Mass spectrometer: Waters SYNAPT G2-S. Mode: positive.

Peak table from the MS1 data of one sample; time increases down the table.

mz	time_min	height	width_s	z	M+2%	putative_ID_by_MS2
885.7673	11.98	1.3e3	146	-	-
910.7795	12.02	1.9e3	138	-	-
937.7133	12.02	1.4e3	21	-	-
872.7187	12.02	1.2e3	82	-	-
935.7052	12.05	1.9e3	106	-	-
708.5057	12.05	1.3e3	17	-	-
663.4490	12.09	6.7e3	19	1	9
608.2903	12.09	3.3e3	7	-	-
151.0970	12.13	1.6e3	129	-	-
607.3870	12.13	1.4e3	17	1	-
149.0812	12.13	1.4e3	133	-	-
944.7107	12.13	1.3e3	70	-	-
909.7082	12.16	1.3e3	11	-	-
907.7079	12.24	1.9e3	112	-	-
720.5319	12.44	1.7e3	9	-	-
163.0968	12.44	1.6e3	129	-	-
899.8564	12.44	1.1e3	30	-	-
985.7048	12.48	1.5e3	67	1	-
911.7826	12.51	1.5e3	134	1	-
937.7210	12.55	1.9e3	38	-	-
938.7579	12.55	1.8e3	17	-	-
552.5027	12.55	1.4e3	108	-	-
773.5119	12.62	4.6e3	11	1	-
589.4788	12.62	4.1e3	32	1	-
789.4856	12.62	2.8e3	11	1	-
791.4987	12.62	2.4e3	13	1	-
855.6776	12.62	2.1e3	62	-	-
335.2549	12.62	1.4e3	11	-	-
775.5257	12.66	3.1e3	17	1	-
853.7187	12.66	1.9e3	148	-	-
909.7103	12.66	1.8e3	13	-	-
571.4685	12.66	1.6e3	30	1	-
897.7509	12.70	3.6e3	152	-	-
899.8581	12.70	1.2e3	25	1	37
605.5422	12.77	1.4e3	114	1	-
937.7380	12.83	2.4e3	91	-	-
912.7324	12.83	1.5e3	51	-	-
279.0913	12.86	3.8e3	367	-	-
165.1123	12.86	1.1e3	118	-	-
124.0861	12.86	1.1e3	142	-	-
747.4967	12.90	5.9e3	11	1	-
763.4716	12.90	4.1e3	11	1	23
339.2869	12.90	2.3e3	88	-	-
430.3788	12.90	2.2e3	13	1	-
896.7477	12.90	1.9e3	35	-	-
545.4522	12.90	1.7e3	9	-	-
338.3402	12.94	3.3e4	9	1	-
937.5810	12.94	2.9e4	11	1	15
573.4842	12.94	1.8e4	15	1	-
799.5284	12.94	1.3e4	11	1	14
953.5551	12.94	1.3e4	11	1	21
815.5026	12.94	1.0e4	11	1	21
313.2721	12.94	9.4e3	13	1	-
591.4947	12.94	8.9e3	11	1	11
616.4965	12.94	6.8e3	18	-	-
617.5083	12.94	4.2e3	69	1	-
261.2197	12.94	2.1e3	22	-	-
934.7893	12.94	1.4e3	150	-	-
523.4680	12.97	1.1e3	38	1	-
944.7183	13.01	1.3e3	28	-	-
405.2636	13.01	1.2e3	13	-	-
964.7729	13.01	1.1e3	120	-	-
769.4807	13.05	3.7e4	9	-	-
785.4551	13.05	3.4e4	7	1	-
586.4509	13.05	1.1e4	7	-	-
567.4371	13.05	4.8e3	7	-	-
307.2244	13.05	1.6e3	13	-	-
613.4791	13.08	2.2e5	9	1	11	C39H64O5 [M+H]+
959.5645	13.08	1.6e5	9	1	17
975.5387	13.08	9.1e4	9	1	24
335.2560	13.08	3.0e4	9	1	-
595.4682	13.08	2.7e4	9	1	-
337.2710	13.08	4.9e3	20	-	-
960.6136	13.08	2.1e3	7	-	-
537.4833	13.08	1.6e3	152	-	-
243.2090	13.08	1.3e3	31	-	-
568.4240	13.15	2.9e3	11	-	-
758.5634	13.15	2.5e3	44	1	-
192.1232	13.15	1.2e3	118	-	-
110.0706	13.25	1.2e3	129	-	-
949.7941	13.29	1.6e3	36	-	-
782.5649	13.32	2.3e3	14	1	-
933.7838	13.32	1.7e3	146	-	-
912.7211	13.32	1.5e3	21	-	-
561.4837	13.36	2.1e3	142	-	-
938.7673	13.36	1.9e3	60	1	-
589.5147	13.36	1.9e3	145	1	-
939.7465	13.36	1.8e3	65	-	-
778.5322	13.36	1.8e3	23	-	-
575.5313	13.36	1.7e3	28	-	-
547.4681	13.36	1.6e3	60	-	-
927.7379	13.36	1.4e3	19	-	-
936.7135	13.36	1.2e3	22	-	-
601.5144	13.40	9.5e4	194	1	14
575.4998	13.40	7.6e4	194	1	19
907.7672	13.40	7.6e3	146	-	-
953.7155	13.40	4.5e3	142	1	32
877.7637	13.40	4.5e3	31	-	-
627.5297	13.40	3.1e3	196	1	-
863.7433	13.40	3.1e3	133	1	25
904.7816	13.40	2.8e3	33	-	-
876.7769	13.40	2.4e3	33	-	-
563.4988	13.40	2.0e3	150	1	25
626.5177	13.40	1.2e3	84	-	-
856.7831	13.40	1.1e3	51	-	-
651.5295	13.40	1.1e3	38	-	-
872.8409	13.40	1.1e3	39	-	-
924.7950	13.43	2.3e4	161	-	-
893.7383	13.43	6.7e3	38	1	31
880.7322	13.43	5.8e3	146	-	-
950.8089	13.43	5.7e3	163	-	-
927.7001	13.43	4.9e3	146	1	30
898.9054	13.43	3.7e3	18	1	-
886.7788	13.43	3.6e3	162	1	29
834.7484	13.43	3.5e3	118	1	17
855.6798	13.43	2.9e3	25	1	35
907.7097	13.43	2.8e3	40	1	67
943.7047	13.43	2.8e3	38	-	-
909.6938	13.43	2.6e3	35	-	-
937.7278	13.43	2.5e3	31	-	-
952.8196	13.43	2.4e3	87	-	-
866.7232	13.43	1.7e3	42	-	-
919.7100	13.47	2.8e5	35	1	25
893.6944	13.47	2.3e5	35	1	25
945.7248	13.47	2.1e4	35	1	27
898.8259	13.47	8.2e3	167	-	-
867.6788	13.47	7.1e3	30	1	24
860.7642	13.47	6.1e3	159	1	32
971.7391	13.47	5.6e3	38	1	31
881.6946	13.47	4.4e3	28	1	-
922.7760	13.47	3.7e3	30	-	-
872.8877	13.47	3.1e3	13	1	-
969.7222	13.47	2.4e3	34	1	-
896.7626	13.47	2.4e3	31	-	-
901.6827	13.47	1.9e3	28	1	-
874.8155	13.47	1.8e3	15	-	-
936.7048	13.47	1.4e3	28	-	-
892.7384	13.47	1.2e3	38	-	-
917.6902	13.51	1.6e3	20	1	-
904.6895	13.51	1.4e3	11	-	-
955.7642	13.54	2.9e3	148	1	-
912.7290	13.54	2.3e3	17	1	26
944.7084	13.54	1.7e3	25	-	-
923.7665	13.54	1.6e3	14	-	-
910.6939	13.54	1.6e3	28	1	-
898.7324	13.54	1.4e3	171	-	-
939.7326	13.54	1.4e3	22	1	-
877.7205	13.58	1.2e5	40	1	19
929.7504	13.58	1.1e4	40	1	25
897.7699	13.58	1.9e3	20	-	-
757.5521	13.58	1.7e3	21	-	-
902.6888	13.58	1.5e3	22	-	-
883.6973	13.58	1.4e3	33	-	-
953.7472	13.58	1.1e3	21	1	-
903.7360	13.62	1.5e5	40	1	18	C57H100O6 [M+Na]+
851.7041	13.62	4.6e3	38	1	-
865.7199	13.62	3.0e3	25	-	-
878.7665	13.62	2.3e3	25	-	-
891.7357	13.62	1.7e3	38	-	-
919.7841	13.62	1.7e3	33	-	-
839.7054	13.62	1.7e3	38	-	-
885.7173	13.65	1.2e3	27	-	-
98.9608	13.71	1.1e5	8	-	-
139.9871	13.71	5.1e4	8	-	-
100.9563	13.71	4.4e4	8	-	-
124.9638	13.71	4.3e4	8	-	-
141.9825	13.71	2.2e4	8	-	-
126.9591	13.71	1.6e4	8	-	-
165.9900	13.71	9.5e3	8	-	-
115.9634	13.71	7.2e3	8	-	-
99.9682	13.71	6.8e3	8	-	-
756.5495	13.71	4.2e3	21	-	-
854.7288	13.71	3.7e3	10	-	-
901.7279	13.71	1.6e3	12	-	-
924.7177	13.71	1.5e3	30	-	-
949.7252	13.71	1.4e3	8	-	-
941.6887	13.71	1.2e3	10	-	-
983.6803	13.71	1.2e3	10	-	-
84.9592	13.75	1.9e4	6	-	-
229.8914	13.75	4.6e3	6	-	-
125.9856	13.75	3.0e3	6	-	-
247.8641	13.75	2.3e3	6	-	-
143.9580	13.75	2.3e3	9	-	-
184.8835	13.75	1.5e3	8	-	-
182.9607	13.81	1.8e3	10	-	-
108.9607	13.81	1.5e3	17	-	-
335.1654	13.81	1.4e3	7	-	-
122.9634	13.84	4.3e3	13	-	-
230.8886	13.84	3.2e3	17	-	-
103.9552	13.84	1.6e3	15	-	-
245.8640	13.84	1.2e3	15	-	-
115.9786	13.89	1.1e3	14	-	-
248.8611	13.89	1.1e3	17	-	-
114.9634	13.92	1.3e3	10	-	-
97.9683	13.94	1.7e4	15	1	-
246.8607	13.94	1.0e4	13	-	-
218.8652	13.94	2.1e3	13	-	-
111.9677	13.94	1.5e3	20	-	-
318.7901	13.94	1.3e3	18	1	-
113.9631	13.96	2.9e4	19	1	-
